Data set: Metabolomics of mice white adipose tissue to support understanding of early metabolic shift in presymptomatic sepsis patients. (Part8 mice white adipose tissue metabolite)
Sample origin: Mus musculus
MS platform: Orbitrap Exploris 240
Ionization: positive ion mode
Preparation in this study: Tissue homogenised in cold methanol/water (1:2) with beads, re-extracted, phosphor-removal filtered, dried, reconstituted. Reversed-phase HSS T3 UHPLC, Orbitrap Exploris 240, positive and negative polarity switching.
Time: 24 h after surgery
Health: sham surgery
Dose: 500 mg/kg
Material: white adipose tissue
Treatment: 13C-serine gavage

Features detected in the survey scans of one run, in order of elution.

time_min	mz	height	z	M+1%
4.26	69.045	3.8e5	-	-
4.26	132.958	3.4e5	-	-
4.26	90.055	2.5e5	-	-
4.26	148.977	2.0e5	-	-
4.27	138.043	6.6e5	1	7
4.27	175.002	3.5e5	-	-
4.27	236.971	2.1e5	-	-
4.28	295.066	1.1e6	1	11
4.31	288.203	1.5e6	1	12
4.31	335.006	6.0e5	1	11
4.31	248.149	4.3e5	1	14
4.32	118.086	1.1e6	-	-
4.32	114.091	2.8e5	-	-
4.32	113.060	2.2e5	-	-
4.33	193.064	3.4e5	-	-
4.33	176.038	1.5e5	-	-
4.34	89.964	4.6e5	-	-
4.34	181.026	3.5e5	-	-
4.35	167.091	6.1e5	1	8
4.35	345.250	1.9e5	-	-
4.35	319.140	1.8e5	-	-
4.36	208.653	1.9e5	-	-
4.38	139.050	1.0e6	1	7
4.38	121.040	5.7e5	-	-
4.38	152.107	4.6e5	1	16
4.38	146.118	4.2e5	1	7
4.38	192.102	1.6e5	-	-
4.39	250.080	6.8e5	-	-
4.39	200.128	5.5e5	-	-
4.39	364.137	1.5e5	-	-
4.39	266.054	1.5e5	-	-
4.40	246.145	7.3e5	1	14
4.40	403.230	7.1e5	-	-
4.40	86.096	6.1e5	-	-
4.40	264.101	4.2e5	1	10
4.40	229.118	2.1e5	-	-
4.41	123.044	6.0e5	1	7
4.41	269.113	5.5e5	-	-
4.41	189.073	5.3e5	-	-
4.41	147.044	5.0e5	1	10
4.41	282.006	4.3e5	-	-
4.41	204.063	2.6e5	-	-
4.41	252.151	2.2e5	-	-
4.41	318.120	1.6e5	-	-
4.42	289.151	1.7e5	-	-
4.43	409.282	2.7e5	3	72
4.43	205.118	2.7e5	1	14
4.43	574.095	2.6e5	-	-
4.43	656.226	2.3e5	3	83
4.43	187.108	1.9e5	-	-
4.43	279.677	1.6e5	-	-
4.45	207.080	5.4e5	-	-
4.45	233.113	2.6e5	-	-
4.46	345.224	1.1e6	1	13
4.46	118.086	1.0e6	-	-
4.46	104.053	9.0e5	-	-
4.47	258.108	5.8e5	-	-
4.47	126.066	4.2e5	-	-
4.47	126.055	3.0e5	-	-
4.47	508.796	3.0e5	2	62
4.48	186.076	1.1e6	1	11
4.48	258.095	6.2e5	-	-
4.48	144.066	2.9e5	-	-
4.48	138.055	2.1e5	-	-
4.48	168.065	1.7e5	-	-
4.49	374.149	1.3e6	1	16
4.49	310.176	6.9e5	1	16
4.49	74.060	5.4e5	-	-
4.49	152.057	3.8e5	-	-
4.49	334.161	3.1e5	-	-
4.49	348.070	2.0e5	-	-
4.49	407.207	1.9e5	-	-
4.49	326.858	1.5e5	-	-
4.50	260.197	1.4e6	-	-
4.50	388.255	8.0e5	-	-
4.50	227.102	5.8e5	-	-
4.50	403.230	4.9e5	-	-
4.50	130.050	4.8e5	-	-
4.50	381.213	4.6e5	-	-
4.50	217.118	4.3e5	-	-
4.50	484.116	3.6e5	-	-
4.50	666.071	2.8e5	-	-
4.50	361.244	2.7e5	-	-
4.50	356.193	2.6e5	-	-
4.50	635.141	2.4e5	-	-
4.50	336.711	2.4e5	-	-
4.50	374.239	2.1e5	-	-
4.50	351.711	2.0e5	-	-
4.50	375.223	1.9e5	-	-
4.50	318.177	1.8e5	-	-
4.52	289.150	1.6e6	1	11
4.52	667.078	1.2e6	1	48
4.52	589.330	6.8e5	-	-
4.52	383.198	6.0e5	-	-
4.52	223.612	3.8e5	-	-
4.52	292.685	2.9e5	-	-
4.52	272.124	2.6e5	-	-
4.52	271.140	2.6e5	-	-
4.52	424.218	1.7e5	-	-
4.52	102.091	1.7e5	-	-
4.52	148.060	1.6e5	-	-
4.53	282.120	1.5e6	-	-
4.53	377.196	7.9e5	1	14
4.53	502.262	4.4e5	1	23
4.53	213.134	3.3e5	2	22
4.54	698.075	7.7e5	-	-
4.54	697.908	6.7e5	3	84
4.54	698.409	3.9e5	-	-
4.54	598.494	3.7e5	-	-
4.54	357.711	3.3e5	-	-
4.54	697.741	3.0e5	-	-
4.54	837.288	2.6e5	-	-
4.54	598.351	2.3e5	-	-
4.54	598.638	2.3e5	-	-
4.54	246.145	1.7e5	-	-
4.54	837.689	1.7e5	-	-
4.54	837.890	1.6e5	-	-
4.55	248.149	1.2e6	-	-
4.55	262.153	6.0e5	2	27
4.55	431.261	5.3e5	1	19
4.55	575.315	5.0e5	1	29
4.55	117.055	2.1e5	-	-
4.55	389.259	1.8e5	-	-
4.56	187.108	1.1e6	-	-
4.56	175.023	6.6e5	-	-
4.56	233.642	4.1e5	-	-
4.56	252.965	3.8e5	-	-
4.56	407.242	3.5e5	-	-
4.56	154.025	3.1e5	-	-
4.56	290.135	1.8e5	-	-
4.56	110.035	1.8e5	-	-
4.57	397.220	1.5e5	-	-
4.58	416.298	1.7e5	-	-
4.59	175.108	1.4e6	-	-
4.59	310.140	1.3e6	1	16
4.59	229.118	7.9e5	-	-
4.59	104.071	7.6e5	-	-
4.59	381.230	4.7e5	-	-
4.59	297.108	4.4e5	-	-
4.59	287.682	4.1e5	-	-
4.59	274.213	3.9e5	1	16
4.59	262.140	2.9e5	-	-
4.59	562.277	2.7e5	-	-
4.59	347.229	2.5e5	-	-
4.59	208.653	2.4e5	2	19
4.59	254.489	2.2e5	-	-
4.59	307.169	2.0e5	-	-
4.59	319.161	1.8e5	-	-
4.61	283.129	1.4e6	-	-
4.61	392.916	1.0e6	3	50
4.61	468.220	6.9e5	1	20
4.61	588.870	4.8e5	2	79
4.61	266.172	4.6e5	-	-
4.61	283.033	4.3e5	-	-
4.61	345.002	3.8e5	-	-
4.61	351.704	3.3e5	2	34
4.61	133.050	2.6e5	-	-
4.61	347.156	2.1e5	-	-
4.61	154.123	1.8e5	-	-
4.61	435.202	1.8e5	-	-
4.61	215.139	1.8e5	-	-
4.61	310.511	1.8e5	-	-
4.61	444.926	1.7e5	-	-
4.62	150.058	4.7e5	-	-
4.62	118.123	2.4e5	-	-
4.62	217.118	2.2e5	-	-
4.62	292.143	1.7e5	-	-
4.63	219.098	1.4e6	-	-
4.63	241.080	9.3e5	-	-
4.63	130.050	9.0e5	-	-
4.63	201.087	3.9e5	-	-
4.63	102.055	2.2e5	-	-
4.64	332.076	1.0e6	-	-
4.64	222.656	6.3e5	-	-
4.64	331.234	4.7e5	-	-
4.64	215.103	4.2e5	1	11
4.65	232.129	5.7e5	1	8
4.65	214.119	4.5e5	-	-
4.65	268.500	3.1e5	-	-
4.65	261.090	3.0e5	-	-
4.65	402.247	2.1e5	-	-
4.65	462.232	1.6e5	-	-
4.66	287.669	4.2e5	-	-
4.66	86.060	3.2e5	-	-
4.67	379.201	5.0e5	1	22
4.67	241.155	4.7e5	-	-
4.67	196.181	4.1e5	-	-
4.67	210.112	1.7e5	-	-
4.68	96.044	1.6e5	-	-
4.68	398.204	1.5e5	-	-
4.69	236.113	1.2e6	1	10
4.69	186.076	8.8e5	-	-
4.69	258.095	8.8e5	-	-
4.69	138.055	4.2e5	-	-
4.69	168.065	4.1e5	-	-
4.69	334.161	1.7e5	-	-
4.69	573.263	1.5e5	-	-
4.71	265.085	4.3e5	-	-
4.71	303.166	2.9e5	-	-
4.71	222.656	2.6e5	-	-
4.71	387.212	2.0e5	2	46
4.72	124.053	1.3e6	-	-
4.72	260.197	1.3e6	1	10
4.72	318.129	1.7e5	-	-
4.73	80.049	1.3e6	-	-
4.73	307.025	8.0e5	-	-
4.73	418.266	4.1e5	-	-
4.73	347.029	3.9e5	-	-
4.73	309.023	3.7e5	-	-
4.73	345.028	3.4e5	-	-
4.73	79.042	2.8e5	-	-
4.73	222.980	2.2e5	-	-
4.73	202.004	1.7e5	-	-
4.74	215.139	1.2e6	1	14
4.74	416.262	3.3e5	-	-
4.74	436.235	2.5e5	-	-
4.74	705.243	2.0e5	-	-
4.74	272.160	1.9e5	-	-
4.74	250.144	1.5e5	-	-
4.75	294.181	1.4e6	1	16
4.75	251.106	9.9e5	1	9
4.75	86.096	5.7e5	-	-
4.75	374.240	2.2e5	-	-
4.75	362.220	2.1e5	-	-
4.76	287.153	2.3e5	-	-
4.76	573.299	1.5e5	-	-
4.77	389.251	7.9e5	-	-
4.77	292.169	2.2e5	-	-
4.77	418.717	2.0e5	-	-
4.77	318.166	1.6e5	-	-
4.78	324.159	1.0e6	2	33
4.78	218.139	7.8e5	1	10
4.78	324.195	2.3e5	-	-
4.78	208.653	2.1e5	-	-
4.78	377.197	1.6e5	-	-
4.80	303.145	7.0e5	1	19
4.80	300.084	6.8e5	-	-
4.80	323.064	5.0e5	-	-
4.80	233.113	4.9e5	-	-
4.80	127.050	4.7e5	-	-
4.80	166.072	4.1e5	-	-
4.80	225.087	3.5e5	-	-
4.80	202.107	2.5e5	-	-
4.80	104.053	2.3e5	-	-
4.80	340.090	1.6e5	-	-
4.81	488.264	1.5e6	2	50
4.81	97.028	7.0e5	-	-
4.81	322.107	6.4e5	-	-
4.81	414.246	4.2e5	1	22
4.81	372.206	3.0e5	2	43
4.81	227.032	2.7e5	-	-
4.81	276.156	2.3e5	-	-
4.81	322.080	2.2e5	-	-
4.81	348.177	1.7e5	-	-
4.81	375.188	1.7e5	-	-
4.81	227.066	1.5e5	-	-
4.82	242.114	8.6e5	-	-
4.82	229.155	8.2e5	1	10
4.82	530.305	3.5e5	-	-
4.82	409.220	2.9e5	-	-
4.82	407.207	2.7e5	-	-
4.82	72.044	2.4e5	-	-
4.82	114.055	1.8e5	-	-
4.82	347.193	1.7e5	-	-
4.82	416.160	1.7e5	-	-
4.82	377.221	1.5e5	-	-
4.83	80.049	9.3e5	-	-
4.83	242.647	5.6e5	-	-
4.83	302.182	3.7e5	-	-
4.83	236.128	3.2e5	1	14
4.83	408.711	2.9e5	-	-
4.83	452.770	2.8e5	2	43
4.83	531.799	1.9e5	2	70
4.83	484.288	1.9e5	-	-
4.84	156.138	4.4e5	-	-
4.85	416.262	1.3e6	1	18
4.85	261.090	7.2e5	1	11
4.85	279.101	6.5e5	1	12
4.85	311.124	6.4e5	-	-
4.85	215.103	4.4e5	-	-
4.85	331.182	4.0e5	-	-
4.85	504.241	2.4e5	-	-
4.85	260.149	1.8e5	-	-
4.85	575.315	1.7e5	2	47
4.86	222.656	3.9e5	2	19
4.86	359.265	3.3e5	-	-
4.86	388.256	1.6e5	-	-
4.88	252.159	8.4e5	1	16
4.88	205.118	8.2e5	1	11
4.88	345.213	6.0e5	-	-
4.88	387.089	3.9e5	-	-
4.88	260.160	2.0e5	-	-
4.88	407.251	1.7e5	-	-
4.89	256.097	2.3e5	-	-
4.89	317.218	2.0e5	-	-
4.89	703.407	1.5e5	-	-
4.90	196.097	9.3e5	-	-
4.90	358.712	5.1e5	-	-
4.90	331.198	4.8e5	-	-
4.90	215.660	2.7e5	-	-
4.90	375.235	2.4e5	-	-
4.90	317.182	2.3e5	-	-
4.90	304.187	2.0e5	-	-
4.90	639.371	1.7e5	-	-
4.90	703.508	1.6e5	-	-
4.90	378.081	1.6e5	-	-
4.90	703.207	1.5e5	-	-
4.91	359.240	8.0e5	-	-
4.91	345.225	4.5e5	-	-
4.91	435.202	3.6e5	-	-
4.91	402.246	1.5e5	-	-
4.92	476.278	3.7e5	2	46
4.92	165.041	3.0e5	-	-
4.92	406.172	1.5e5	-	-
4.93	153.066	8.8e5	-	-
4.93	154.050	2.8e5	-	-
4.93	628.258	2.7e5	-	-
4.93	339.112	2.6e5	-	-
4.93	251.064	2.5e5	-	-
4.93	113.035	2.0e5	-	-
4.93	117.055	1.6e5	-	-
4.93	454.806	1.5e5	-	-
4.93	121.051	1.5e5	-	-
4.95	253.118	1.5e6	1	13
4.95	356.745	2.9e5	2	32
4.95	359.265	2.8e5	-	-
4.95	639.836	2.0e5	2	77
4.95	278.125	1.7e5	-	-
4.95	529.249	1.6e5	-	-
4.96	398.203	3.1e5	-	-
4.96	238.144	2.5e5	-	-
4.96	112.051	2.1e5	-	-
4.96	272.682	1.9e5	-	-
4.96	397.172	1.6e5	-	-
4.97	176.092	4.2e5	-	-
4.97	403.230	3.7e5	-	-
4.98	482.236	1.0e6	1	21
4.98	331.197	2.9e5	-	-
4.98	349.203	2.7e5	-	-
4.98	384.703	2.5e5	-	-
4.98	360.188	2.2e5	-	-
4.99	239.103	1.1e6	-	-
4.99	385.129	1.0e6	-	-
4.99	478.108	6.9e5	-	-
4.99	131.070	6.7e5	-	-
4.99	488.246	2.3e5	-	-
4.99	69.070	1.6e5	-	-
4.99	445.241	1.5e5	-	-
5.00	126.066	5.4e5	-	-
5.00	225.121	3.8e5	-	-
5.00	260.160	3.1e5	-	-
5.00	405.228	2.6e5	-	-
5.00	246.206	2.5e5	-	-
5.00	336.096	2.1e5	-	-
5.00	485.733	1.8e5	-	-
5.01	222.112	1.0e6	-	-
5.01	375.235	2.7e5	-	-
5.01	344.182	2.4e5	-	-
5.01	389.251	1.7e5	-	-
5.03	340.198	4.3e5	-	-
5.04	436.272	1.5e6	2	51
5.04	359.264	7.3e5	-	-
5.04	257.113	6.2e5	-	-
5.04	429.192	4.8e5	-	-
5.04	402.234	4.4e5	-	-
5.04	374.719	3.9e5	2	38
5.04	437.251	3.3e5	-	-
5.04	119.959	1.8e5	-	-
5.05	515.192	1.1e6	-	-
5.05	387.271	1.1e6	-	-
5.05	471.220	8.9e5	1	25
5.05	369.013	6.5e5	-	-
5.05	365.220	5.5e5	-	-
5.05	459.292	5.3e5	-	-
5.05	347.229	2.6e5	-	-
5.06	307.044	1.6e6	1	12
5.06	575.125	1.2e6	1	32
5.06	327.122	1.2e6	-	-
5.06	315.679	1.2e6	2	25
5.06	197.059	8.4e5	-	-
5.06	489.663	7.5e5	3	82
5.06	138.043	6.9e5	-	-
5.06	637.094	3.7e5	-	-
5.06	153.066	2.5e5	-	-
5.06	313.125	2.3e5	-	-
5.06	389.239	2.2e5	-	-
5.06	366.195	1.9e5	-	-
5.06	317.182	1.9e5	-	-
5.06	457.154	1.5e5	-	-
5.07	417.246	1.2e6	1	16
5.07	310.176	7.4e5	1	22
5.07	599.091	4.4e5	-	-
5.07	217.118	3.9e5	-	-
5.07	412.248	3.7e5	2	59
5.07	442.769	3.7e5	-	-
5.07	388.255	2.4e5	-	-
5.07	601.089	1.8e5	-	-
5.07	366.699	1.7e5	-	-
5.07	423.738	1.6e5	-	-
5.08	345.224	7.7e5	1	16
